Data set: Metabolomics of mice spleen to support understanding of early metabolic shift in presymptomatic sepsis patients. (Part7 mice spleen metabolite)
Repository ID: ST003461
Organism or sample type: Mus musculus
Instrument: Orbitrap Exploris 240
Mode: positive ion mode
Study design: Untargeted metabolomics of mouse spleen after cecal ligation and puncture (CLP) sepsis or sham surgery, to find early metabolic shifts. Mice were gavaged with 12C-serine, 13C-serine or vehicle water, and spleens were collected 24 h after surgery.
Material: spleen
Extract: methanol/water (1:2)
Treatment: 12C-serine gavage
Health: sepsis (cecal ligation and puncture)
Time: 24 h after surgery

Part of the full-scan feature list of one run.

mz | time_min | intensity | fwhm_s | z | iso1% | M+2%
235.119 | 1.82 | 3.9e5 | 3 | - | - | -
290.182 | 1.83 | 1.7e6 | 3 | 1 | 11 | -
347.199 | 1.83 | 1.3e6 | 3 | 2 | 32 | -
218.011 | 1.83 | 8.5e5 | 3 | 1 | 6 | 10
289.085 | 1.83 | 6.7e5 | 3 | 1 | 13 | -
405.156 | 1.83 | 5.5e5 | 3 | - | - | -
406.163 | 1.83 | 5.5e5 | 3 | 1 | 21 | -
693.233 | 1.83 | 3.5e5 | 3 | - | - | -
204.098 | 1.84 | 1.3e6 | 3 | 1 | 8 | -
431.236 | 1.84 | 9.1e5 | 3 | 1 | 17 | -
187.071 | 1.84 | 8.8e5 | 3 | 1 | 8 | -
310.154 | 1.84 | 3.1e5 | 3 | - | - | -
170.045 | 1.84 | 3.1e5 | 3 | - | - | -
351.735 | 1.84 | 2.9e5 | 2 | - | - | -
317.193 | 1.86 | 1.5e6 | 4 | 1 | 11 | -
231.145 | 1.86 | 1.1e6 | 3 | 2 | 24 | -
159.076 | 1.86 | 9.3e5 | 3 | 1 | 6 | -
199.069 | 1.86 | 8.5e5 | 3 | - | - | -
540.835 | 1.86 | 6.4e5 | 2 | 2 | 64 | -
360.893 | 1.86 | 3.7e5 | 2 | - | - | -
461.283 | 1.86 | 3.6e5 | 2 | - | - | -
145.061 | 1.86 | 3.5e5 | 3 | - | - | -
226.080 | 1.86 | 3.0e5 | 5 | - | - | -
80.049 | 1.87 | 1.9e6 | 7 | 1 | 6 | -
287.117 | 1.87 | 7.5e5 | 3 | - | - | -
289.187 | 1.88 | 1.2e6 | 3 | 1 | 13 | -
222.112 | 1.88 | 1.1e6 | 5 | - | - | -
122.071 | 1.88 | 5.2e5 | 3 | - | - | -
374.215 | 1.88 | 3.6e5 | 3 | - | - | -
74.096 | 1.88 | 3.1e5 | 8 | - | - | -
245.113 | 1.89 | 1.1e6 | 3 | - | - | -
189.087 | 1.89 | 9.0e5 | 3 | - | - | -
255.145 | 1.89 | 8.2e5 | 3 | 1 | 11 | -
134.081 | 1.89 | 7.3e5 | 4 | - | - | -
120.066 | 1.89 | 3.6e5 | 3 | - | - | -
214.640 | 1.90 | 1.3e6 | 5 | 2 | 21 | -
74.060 | 1.90 | 8.8e5 | 2 | - | - | -
417.198 | 1.90 | 7.3e5 | 3 | 1 | 20 | -
180.069 | 1.90 | 7.2e5 | 3 | - | - | -
305.043 | 1.90 | 3.7e5 | 3 | - | - | -
285.119 | 1.90 | 3.0e5 | 3 | 1 | 11 | -
369.250 | 1.91 | 4.1e5 | 8 | 1 | 22 | -
185.128 | 1.91 | 3.8e5 | 9 | 2 | 29 | -
369.710 | 1.91 | 3.7e5 | 3 | 2 | 38 | -
366.261 | 1.91 | 3.3e5 | 3 | 2 | 35 | -
284.135 | 1.92 | 8.6e5 | 3 | 1 | 9 | -
333.213 | 1.93 | 3.2e5 | 4 | - | - | -
251.671 | 1.95 | 5.8e5 | 3 | 2 | 31 | -
76.039 | 1.95 | 4.7e5 | 3 | - | - | -
132.958 | 1.95 | 3.0e5 | 36 | - | - | -
246.181 | 1.96 | 2.2e6 | 3 | 1 | 11 | -
173.092 | 1.96 | 1.5e6 | 4 | 1 | 8 | -
331.209 | 1.96 | 2.9e5 | 3 | - | - | -
212.113 | 1.97 | 1.8e6 | 3 | 1 | 7 | -
276.166 | 1.97 | 9.5e5 | 3 | 1 | 10 | -
203.103 | 1.97 | 5.6e5 | 13 | - | - | -
217.082 | 1.97 | 4.9e5 | 4 | 1 | 10 | -
217.068 | 1.98 | 2.3e6 | 4 | 1 | 8 | -
117.959 | 1.98 | 1.3e6 | 4 | - | - | -
145.050 | 1.98 | 8.8e5 | 6 | 1 | 7 | -
260.172 | 1.98 | 6.5e5 | 4 | 1 | 13 | -
205.082 | 1.98 | 5.0e5 | 3 | - | - | -
85.028 | 1.98 | 4.8e5 | 4 | - | - | -
180.087 | 1.98 | 4.4e5 | 4 | 1 | 6 | -
411.147 | 1.98 | 3.0e5 | 3 | 1 | 14 | -
272.172 | 1.99 | 1.8e6 | 4 | 1 | 12 | -
163.060 | 1.99 | 4.4e5 | 4 | - | - | -
195.086 | 1.99 | 3.0e5 | 4 | - | - | -
235.092 | 2.00 | 4.2e5 | 3 | - | - | -
256.090 | 2.02 | 6.6e5 | 3 | 1 | 7 | -
145.061 | 2.02 | 4.7e5 | 3 | - | - | -
130.086 | 2.02 | 3.7e5 | 4 | - | - | -
388.231 | 2.03 | 3.0e5 | 4 | 1 | 16 | -
317.218 | 2.03 | 3.0e5 | 4 | 1 | 15 | -
89.964 | 2.04 | 5.3e5 | 9 | - | - | -
317.193 | 2.04 | 4.1e5 | 4 | 1 | 13 | -
318.177 | 2.06 | 3.2e5 | 4 | 1 | 16 | -
262.176 | 2.06 | 2.9e5 | 4 | 1 | 13 | -
117.959 | 2.08 | 1.4e6 | 9 | - | - | -
84.044 | 2.08 | 1.4e6 | 4 | 1 | 6 | -
102.055 | 2.08 | 7.7e5 | 4 | 1 | 4 | -
251.070 | 2.08 | 6.7e5 | 4 | 1 | 9 | 5
391.182 | 2.09 | 4.2e5 | 4 | 1 | 18 | -
469.215 | 2.10 | 3.5e5 | 4 | 1 | 17 | -
89.964 | 2.11 | 5.0e5 | 4 | - | - | -
264.101 | 2.12 | 8.6e5 | 4 | 1 | 9 | -
101.060 | 2.15 | 1.4e6 | 3 | 1 | 6 | -
147.076 | 2.16 | 4.2e5 | 4 | - | - | -
73.969 | 2.16 | 3.3e5 | 11 | - | - | -
230.113 | 2.17 | 8.3e5 | 4 | - | - | -
189.123 | 2.18 | 2.1e6 | 4 | 1 | 8 | -
348.151 | 2.18 | 4.4e5 | 4 | 1 | 14 | -
72.081 | 2.19 | 6.2e5 | 5 | 1 | 5 | -
201.123 | 2.20 | 8.3e5 | 4 | 1 | 10 | -
120.065 | 2.20 | 3.8e5 | 4 | - | - | -
246.156 | 2.23 | 2.6e6 | 5 | 1 | 9 | -
112.051 | 2.25 | 5.7e5 | 4 | 1 | 4 | -
457.169 | 2.25 | 3.6e5 | 5 | 1 | 21 | 9
69.045 | 2.28 | 3.6e5 | 8 | - | - | -
89.964 | 2.29 | 6.3e5 | 7 | - | - | -
117.959 | 2.31 | 1.5e6 | 15 | 1 | 1 | -
353.029 | 2.34 | 6.2e5 | 3 | 1 | 11 | 18
249.983 | 2.34 | 5.6e5 | 4 | 1 | 6 | 8
461.225 | 2.34 | 4.1e5 | 12 | 1 | 23 | 4
102.055 | 2.34 | 4.0e5 | 3 | - | - | -
352.021 | 2.34 | 3.2e5 | 3 | - | - | -
278.153 | 2.35 | 7.6e5 | 4 | 1 | 12 | 5
319.198 | 2.36 | 3.4e5 | 5 | 1 | 15 | -
193.097 | 2.37 | 2.9e5 | 4 | 1 | 14 | -
231.116 | 2.39 | 6.0e5 | 16 | 2 | 27 | -
89.964 | 2.40 | 5.9e5 | 4 | 1 | 3 | -
69.045 | 2.40 | 3.5e5 | 11 | - | - | -
274.187 | 2.41 | 1.5e6 | 4 | 1 | 12 | -
237.090 | 2.41 | 4.5e5 | 4 | 1 | 9 | -
289.187 | 2.44 | 1.7e6 | 5 | 1 | 13 | -
85.028 | 2.44 | 9.2e5 | 2 | 1 | 11 | -
73.969 | 2.44 | 3.7e5 | 13 | - | - | -
303.177 | 2.45 | 6.2e5 | 5 | - | - | -
145.049 | 2.47 | 2.7e6 | 4 | 1 | 6 | -
85.028 | 2.47 | 2.1e6 | 3 | 1 | 5 | -
205.121 | 2.47 | 9.3e5 | 4 | - | - | -
231.097 | 2.48 | 3.0e5 | 11 | - | - | -
90.055 | 2.49 | 6.2e5 | 5 | - | - | -
183.074 | 2.49 | 3.6e5 | 4 | - | - | -
227.102 | 2.51 | 5.4e5 | 5 | 1 | 10 | -
244.129 | 2.53 | 5.1e5 | 5 | - | - | -
226.118 | 2.53 | 4.0e5 | 5 | 1 | 11 | -
287.117 | 2.53 | 3.5e5 | 4 | 1 | 12 | -
290.134 | 2.53 | 3.2e5 | 4 | - | - | -
276.166 | 2.55 | 1.3e6 | 5 | 1 | 11 | 1
89.964 | 2.55 | 5.0e5 | 6 | - | - | -
120.065 | 2.60 | 2.3e6 | 4 | 1 | 4 | 1
173.092 | 2.60 | 1.6e6 | 4 | 1 | 7 | -
213.085 | 2.60 | 5.4e5 | 4 | - | - | -
200.103 | 2.61 | 2.6e6 | 4 | 1 | 9 | 1
201.087 | 2.61 | 2.3e6 | 5 | 1 | 8 | -
240.095 | 2.62 | 2.9e5 | 5 | 1 | 10 | -
117.959 | 2.63 | 1.6e6 | 21 | - | - | -
84.044 | 2.63 | 6.6e5 | 6 | 1 | 4 | -
89.964 | 2.65 | 5.7e5 | 9 | - | - | -
245.077 | 2.65 | 3.0e5 | 5 | 1 | 12 | -
370.172 | 2.66 | 2.9e5 | 5 | 1 | 17 | -
275.135 | 2.71 | 5.3e5 | 4 | 1 | 12 | -
73.969 | 2.71 | 2.9e5 | 4 | - | - | -
229.155 | 2.74 | 3.0e5 | 6 | 1 | 14 | -
118.086 | 2.78 | 9.2e5 | 68 | - | - | -
302.213 | 2.80 | 4.1e5 | 6 | 2 | 33 | -
235.092 | 2.80 | 3.6e5 | 5 | 1 | 9 | -
248.124 | 2.86 | 2.3e6 | 5 | 1 | 10 | 1
230.113 | 2.89 | 4.4e5 | 4 | - | - | -
231.097 | 2.89 | 4.1e5 | 5 | 1 | 10 | -
89.964 | 2.90 | 7.5e5 | 23 | - | - | -
324.167 | 2.91 | 5.9e5 | 14 | 1 | 15 | 2
310.176 | 2.94 | 7.6e5 | 5 | 1 | 15 | 2
215.648 | 2.96 | 5.7e5 | 6 | 2 | 19 | -
262.176 | 3.00 | 1.9e6 | 5 | 1 | 11 | 1
262.140 | 3.00 | 1.2e6 | 5 | 1 | 10 | 1
187.108 | 3.01 | 4.0e5 | 39 | 1 | 10 | -
117.959 | 3.03 | 1.6e6 | 18 | - | - | -
319.140 | 3.04 | 6.0e5 | 5 | 1 | 15 | -
73.969 | 3.07 | 3.3e5 | 36 | - | - | -
72.081 | 3.08 | 1.6e6 | 5 | 1 | 4 | -
349.208 | 3.11 | 1.8e6 | 5 | 1 | 15 | 2
204.087 | 3.11 | 1.1e6 | 5 | 1 | 8 | -
186.076 | 3.11 | 3.9e5 | 5 | 1 | 10 | -
236.113 | 3.11 | 2.9e5 | 5 | - | - | -
173.092 | 3.13 | 4.9e5 | 4 | 1 | 7 | -
212.113 | 3.17 | 4.4e5 | 5 | 1 | 8 | -
69.045 | 3.17 | 3.9e5 | 49 | - | - | -
163.060 | 3.17 | 2.9e5 | 5 | 1 | 7 | -
89.964 | 3.18 | 6.9e5 | 11 | - | - | -
275.135 | 3.19 | 5.7e5 | 5 | 1 | 11 | -
290.171 | 3.24 | 1.1e6 | 5 | 1 | 12 | 2
221.113 | 3.28 | 1.1e6 | 4 | - | - | -
203.103 | 3.28 | 5.6e5 | 4 | 1 | 9 | -
173.092 | 3.29 | 3.2e5 | 4 | - | - | -
74.060 | 3.29 | 3.1e5 | 5 | - | - | -
330.693 | 3.30 | 3.9e5 | 9 | 2 | 30 | -
80.049 | 3.32 | 5.5e5 | 80 | - | - | -
69.045 | 3.33 | 4.0e5 | 13 | - | - | -
278.117 | 3.34 | 7.7e5 | 6 | 1 | 11 | 5
73.969 | 3.34 | 3.7e5 | 4 | - | - | -
266.075 | 3.35 | 5.6e5 | 6 | 1 | 10 | -
549.100 | 3.35 | 2.9e5 | 4 | 1 | 21 | 41
251.106 | 3.37 | 6.0e5 | 6 | 1 | 10 | 5
117.959 | 3.45 | 1.5e6 | 12 | - | - | -
246.145 | 3.49 | 1.3e6 | 5 | 1 | 11 | -
240.095 | 3.49 | 3.2e5 | 5 | 1 | 8 | -
304.161 | 3.51 | 2.0e6 | 5 | 1 | 11 | 1
201.087 | 3.52 | 7.1e5 | 5 | 1 | 9 | -
152.057 | 3.54 | 4.3e5 | 5 | 1 | 6 | -
72.081 | 3.55 | 1.1e6 | 5 | 1 | 4 | -
205.118 | 3.55 | 1.0e6 | 4 | 1 | 9 | -
221.113 | 3.61 | 2.3e6 | 5 | 1 | 4 | -
203.103 | 3.61 | 4.2e5 | 5 | 1 | 8 | -
69.045 | 3.62 | 3.6e5 | 18 | - | - | -
117.959 | 3.67 | 1.6e6 | 21 | - | - | -
118.086 | 3.67 | 8.8e5 | 10 | - | - | -
89.964 | 3.67 | 7.9e5 | 34 | - | - | -
135.969 | 3.67 | 4.0e5 | 99 | - | - | -
264.873 | 3.67 | 3.1e5 | 78 | - | - | -
248.124 | 3.69 | 5.1e5 | 5 | 1 | 9 | -
136.062 | 3.70 | 4.8e5 | 5 | 1 | 6 | -
317.193 | 3.70 | 3.9e5 | 5 | 1 | 12 | -
186.058 | 3.76 | 3.4e5 | 7 | 1 | 8 | 5
246.145 | 3.77 | 2.7e6 | 5 | 1 | 10 | 1
86.096 | 3.78 | 1.5e6 | 2 | - | - | -
73.969 | 3.80 | 3.0e5 | 26 | - | - | -
87.100 | 3.83 | 6.6e5 | 5 | - | - | -
232.027 | 3.83 | 6.2e5 | 5 | 1 | 8 | 10
69.070 | 3.83 | 4.3e5 | 4 | 1 | 7 | -
447.203 | 3.83 | 3.2e5 | 3 | - | - | -
116.107 | 3.84 | 1.5e6 | 6 | 1 | 6 | -
118.086 | 3.88 | 8.4e5 | 5 | - | - | -
114.055 | 3.88 | 4.6e5 | 6 | 1 | 6 | -
218.139 | 3.90 | 2.9e5 | 6 | 1 | 10 | -
117.959 | 3.91 | 1.4e6 | 3 | - | - | -
69.045 | 3.94 | 3.4e5 | 9 | - | - | -
89.964 | 3.95 | 7.1e5 | 27 | - | - | -
375.235 | 3.99 | 4.4e5 | 6 | 1 | 15 | -
296.124 | 4.01 | 3.4e5 | 6 | 1 | 14 | -
118.086 | 4.02 | 1.5e6 | 12 | - | - | -
242.089 | 4.02 | 3.7e5 | 5 | 1 | 9 | 11
143.118 | 4.02 | 3.2e5 | 5 | 1 | 6 | -
141.158 | 4.03 | 1.2e6 | 5 | 1 | 5 | 2
95.153 | 4.05 | 6.5e5 | 4 | 1 | 4 | 3
104.071 | 4.05 | 4.9e5 | 4 | 1 | 6 | -
273.101 | 4.07 | 3.6e5 | 6 | 1 | 8 | 4
260.172 | 4.08 | 1.7e6 | 6 | 1 | 10 | 1
150.055 | 4.11 | 7.0e5 | 6 | 1 | 9 | -
168.066 | 4.11 | 6.4e5 | 6 | 1 | 10 | -
69.045 | 4.11 | 4.2e5 | 5 | - | - | -
86.096 | 4.11 | 4.1e5 | 3 | - | - | -
80.049 | 4.12 | 5.5e5 | 20 | - | - | -
219.098 | 4.14 | 5.5e5 | 6 | 1 | 10 | -
161.092 | 4.18 | 4.5e5 | 5 | 1 | 7 | -
87.100 | 4.19 | 1.7e6 | 6 | 1 | 2 | -
232.027 | 4.19 | 1.6e6 | 6 | 1 | 9 | 9
317.116 | 4.19 | 1.1e6 | 5 | 1 | 13 | 18
448.210 | 4.19 | 1.1e6 | 5 | 1 | 25 | 5
345.225 | 4.19 | 8.0e5 | 5 | 1 | 16 | -
363.121 | 4.19 | 6.1e5 | 5 | 1 | 13 | -
894.406 | 4.19 | 4.2e5 | 4 | 1 | 47 | 18
502.130 | 4.19 | 3.3e5 | 5 | 2 | 58 | -
474.666 | 4.19 | 3.1e5 | 5 | 2 | 84 | -
447.202 | 4.20 | 8.8e5 | 5 | - | - | -
578.297 | 4.20 | 6.2e5 | 5 | 1 | 27 | 8
763.311 | 4.20 | 5.1e5 | 5 | 1 | 71 | 23
221.095 | 4.22 | 8.2e5 | 4 | 1 | 8 | -
237.090 | 4.23 | 7.7e5 | 4 | 1 | 8 | -
569.286 | 4.23 | 5.8e5 | 3 | 2 | 53 | -
347.204 | 4.23 | 3.9e5 | 3 | 1 | 13 | -
222.112 | 4.24 | 2.2e6 | 5 | 1 | 13 | -
143.081 | 4.24 | 2.1e6 | 3 | 1 | 7 | -
423.233 | 4.24 | 1.4e6 | 3 | 2 | 41 | -
115.087 | 4.24 | 2.8e5 | 3 | - | - | -
254.111 | 4.25 | 4.3e5 | 3 | - | - | -
74.096 | 4.25 | 3.4e5 | 4 | - | - | -
302.164 | 4.25 | 3.1e5 | 3 | - | - | -
363.228 | 4.25 | 3.1e5 | 3 | - | - | -
268.140 | 4.26 | 8.0e5 | 3 | 1 | 12 | -
484.324 | 4.26 | 7.4e5 | 3 | 3 | 83 | -
69.045 | 4.26 | 4.0e5 | 9 | - | - | -
514.335 | 4.26 | 3.1e5 | 3 | - | - | -
617.344 | 4.28 | 1.5e6 | 2 | 2 | 71 | -
429.871 | 4.28 | 2.9e5 | 2 | - | - | -
273.084 | 4.29 | 2.5e6 | 3 | 1 | 11 | -
295.066 | 4.29 | 1.8e6 | 3 | 1 | 9 | -
90.055 | 4.29 | 1.2e6 | 3 | - | - | -
138.043 | 4.29 | 7.9e5 | 4 | 1 | 5 | -
132.066 | 4.29 | 5.6e5 | 4 | - | - | -
175.002 | 4.29 | 4.9e5 | 4 | - | - | -
208.640 | 4.29 | 4.0e5 | 3 | - | - | -
236.971 | 4.29 | 3.2e5 | 3 | - | - | -
295.187 | 4.30 | 1.5e6 | 3 | 2 | 29 | -
357.893 | 4.30 | 1.4e6 | 3 | 3 | 62 | -
230.168 | 4.30 | 4.9e5 | 3 | - | - | -
459.329 | 4.30 | 4.8e5 | 3 | - | - | -
589.367 | 4.30 | 3.2e5 | 3 | - | - | -
80.049 | 4.31 | 2.6e6 | 18 | 1 | 6 | -
219.098 | 4.31 | 1.6e6 | 3 | 1 | 9 | -
353.221 | 4.31 | 6.8e5 | 3 | 3 | 50 | -
215.103 | 4.31 | 6.7e5 | 3 | - | - | -
607.732 | 4.31 | 3.0e5 | 2 | 3 | 125 | -
409.677 | 4.32 | 5.8e5 | 3 | 2 | 41 | -
441.626 | 4.32 | 5.8e5 | 3 | 3 | 68 | -
246.134 | 4.32 | 3.1e5 | 4 | - | - | -
335.006 | 4.32 | 2.9e5 | 6 | - | - | -
395.907 | 4.33 | 1.4e6 | 3 | 3 | 52 | -
641.414 | 4.33 | 1.0e6 | 3 | 3 | 100 | -
481.563 | 4.33 | 4.8e5 | 3 | - | - | -
481.313 | 4.33 | 3.6e5 | 3 | - | - | -
463.233 | 4.33 | 3.2e5 | 3 | - | - | -
193.064 | 4.33 | 2.8e5 | 3 | - | - | -
631.410 | 4.34 | 1.5e6 | 3 | 3 | 95 | -
550.690 | 4.34 | 9.9e5 | 3 | 3 | 78 | -
474.060 | 4.34 | 9.9e5 | 3 | - | - | -
473.810 | 4.34 | 8.2e5 | 3 | 2 | 73 | -
300.191 | 4.34 | 4.3e5 | 2 | - | - | -
413.519 | 4.34 | 3.5e5 | 3 | - | - | -
413.269 | 4.34 | 3.5e5 | 3 | - | - | -
529.068 | 4.34 | 3.2e5 | 2 | - | - | -
345.250 | 4.36 | 8.4e5 | 3 | - | - | -
310.151 | 4.36 | 6.2e5 | 3 | 2 | 30 | -
167.091 | 4.36 | 5.1e5 | 5 | - | - | -
146.118 | 4.36 | 4.3e5 | 9 | - | - | -
315.203 | 4.36 | 3.1e5 | 7 | 1 | 16 | -
498.322 | 4.36 | 2.9e5 | 3 | - | - | -
630.903 | 4.37 | 8.0e5 | 3 | - | - | -
417.209 | 4.37 | 6.2e5 | 3 | - | - | -
416.571 | 4.37 | 6.0e5 | 2 | - | - | -
319.140 | 4.37 | 5.9e5 | 3 | - | - | -
189.073 | 4.37 | 4.4e5 | 7 | - | - | -
504.924 | 4.37 | 4.2e5 | 3 | - | - | -
397.256 | 4.38 | 1.3e6 | 3 | 1 | 21 | -
629.798 | 4.38 | 1.2e6 | 3 | - | - | -
629.999 | 4.38 | 8.9e5 | 3 | - | - | -
199.131 | 4.38 | 8.6e5 | 3 | - | - | -
786.996 | 4.38 | 7.6e5 | 3 | 2 | 54 | -
287.190 | 4.38 | 6.9e5 | 3 | 2 | 22 | -
630.199 | 4.38 | 6.6e5 | 3 | - | - | -
630.652 | 4.38 | 6.5e5 | 3 | 2 | 90 | -
629.598 | 4.38 | 6.2e5 | 3 | - | - | -
525.000 | 4.38 | 6.2e5 | 3 | 3 | 48 | -
190.618 | 4.38 | 6.0e5 | 3 | - | - | -
251.166 | 4.38 | 5.5e5 | 3 | - | - | -
152.107 | 4.38 | 4.6e5 | 7 | - | - | -
630.400 | 4.38 | 3.2e5 | 3 | - | - | -
524.832 | 4.38 | 3.1e5 | 3 | 3 | 145 | -
504.724 | 4.38 | 2.9e5 | 3 | - | - | -
619.146 | 4.39 | 1.4e6 | 3 | - | - | -
250.080 | 4.39 | 1.1e6 | 3 | - | - | -
477.170 | 4.39 | 1.0e6 | 3 | - | - | -
618.895 | 4.39 | 8.1e5 | 3 | 2 | 120 | -
288.167 | 4.39 | 7.7e5 | 3 | - | - | -
317.218 | 4.39 | 6.7e5 | 3 | - | - | -
495.518 | 4.39 | 6.5e5 | 3 | - | - | -
495.318 | 4.39 | 6.3e5 | 3 | - | - | -
787.246 | 4.39 | 5.7e5 | 3 | - | - | -
495.719 | 4.39 | 5.5e5 | 3 | - | - | -
619.647 | 4.39 | 5.2e5 | 3 | - | - | -
364.137 | 4.39 | 3.7e5 | 3 | - | - | -
226.082 | 4.39 | 3.4e5 | 3 | - | - | -
347.229 | 4.40 | 1.4e6 | 3 | 1 | 13 | -
246.145 | 4.40 | 1.2e6 | 4 | 1 | 11 | -
274.187 | 4.40 | 1.0e6 | 2 | - | - | -
403.230 | 4.40 | 8.1e5 | 3 | - | - | -
247.075 | 4.40 | 4.8e5 | 3 | - | - | -
635.599 | 4.40 | 4.6e5 | 3 | - | - | -
491.192 | 4.40 | 4.0e5 | 3 | - | - | -
793.997 | 4.40 | 3.5e5 | 3 | - | - | -
635.400 | 4.40 | 3.3e5 | 3 | - | - | -
113.048 | 4.40 | 3.0e5 | 3 | - | - | -
684.434 | 4.40 | 2.9e5 | 3 | - | - | -
635.198 | 4.40 | 2.9e5 | 3 | - | - | -
229.118 | 4.40 | 2.9e5 | 3 | - | - | -
136.076 | 4.41 | 2.7e6 | 3 | 1 | 8 | -
269.113 | 4.41 | 1.2e6 | 3 | - | - | -
507.991 | 4.41 | 8.4e5 | 3 | 3 | 83 | -
123.044 | 4.41 | 7.8e5 | 3 | - | - | -
604.179 | 4.41 | 6.3e5 | 4 | - | - | -
604.380 | 4.41 | 5.7e5 | 3 | - | - | -
282.006 | 4.41 | 5.5e5 | 3 | - | - | -
754.973 | 4.41 | 4.4e5 | 3 | 2 | 52 | -
222.656 | 4.41 | 4.1e5 | 3 | - | - | -
201.123 | 4.41 | 3.8e5 | 3 | - | - | -
119.049 | 4.41 | 3.7e5 | 3 | - | - | -
217.118 | 4.42 | 2.6e6 | 14 | - | - | -
584.294 | 4.42 | 1.4e6 | 3 | - | - | -
271.140 | 4.42 | 8.5e5 | 3 | - | - | -
147.044 | 4.42 | 6.5e5 | 3 | - | - | -
223.075 | 4.42 | 4.0e5 | 3 | - | - | -
505.824 | 4.42 | 3.6e5 | 3 | - | - | -
674.097 | 4.42 | 3.6e5 | 3 | - | - | -
451.265 | 4.42 | 3.6e5 | 3 | - | - | -
604.581 | 4.42 | 3.4e5 | 3 | - | - | -
662.917 | 4.42 | 3.3e5 | 2 | - | - | -
506.075 | 4.42 | 3.2e5 | 3 | - | - | -
754.722 | 4.42 | 3.1e5 | 5 | 2 | 124 | -
315.194 | 4.43 | 2.6e6 | 3 | 3 | 45 | -
383.204 | 4.43 | 2.5e6 | 3 | - | - | -
272.124 | 4.43 | 1.2e6 | 3 | - | - | -
134.081 | 4.43 | 1.1e6 | 3 | - | - | -
361.245 | 4.43 | 6.9e5 | 3 | - | - | -
602.843 | 4.43 | 5.3e5 | 2 | - | - | -
227.102 | 4.43 | 5.0e5 | 14 | - | - | -
144.066 | 4.43 | 4.8e5 | 5 | - | - | -
402.232 | 4.43 | 4.2e5 | 3 | - | - | -
555.695 | 4.43 | 2.9e5 | 3 | - | - | -
590.370 | 4.44 | 2.0e6 | 3 | 2 | 65 | -
258.181 | 4.44 | 1.7e6 | 4 | 1 | 12 | -
393.915 | 4.44 | 1.2e6 | 3 | 3 | 63 | -
491.905 | 4.44 | 9.8e5 | 3 | 3 | 90 | -
587.123 | 4.44 | 9.2e5 | 3 | - | - | -
629.992 | 4.44 | 9.1e5 | 3 | - | - | -
629.790 | 4.44 | 8.6e5 | 3 | - | - | -
586.872 | 4.44 | 7.6e5 | 3 | 2 | 84 | -
787.236 | 4.44 | 6.9e5 | 3 | - | - | -
279.677 | 4.44 | 6.4e5 | 3 | - | - | -
786.987 | 4.44 | 5.6e5 | 3 | 2 | 68 | -
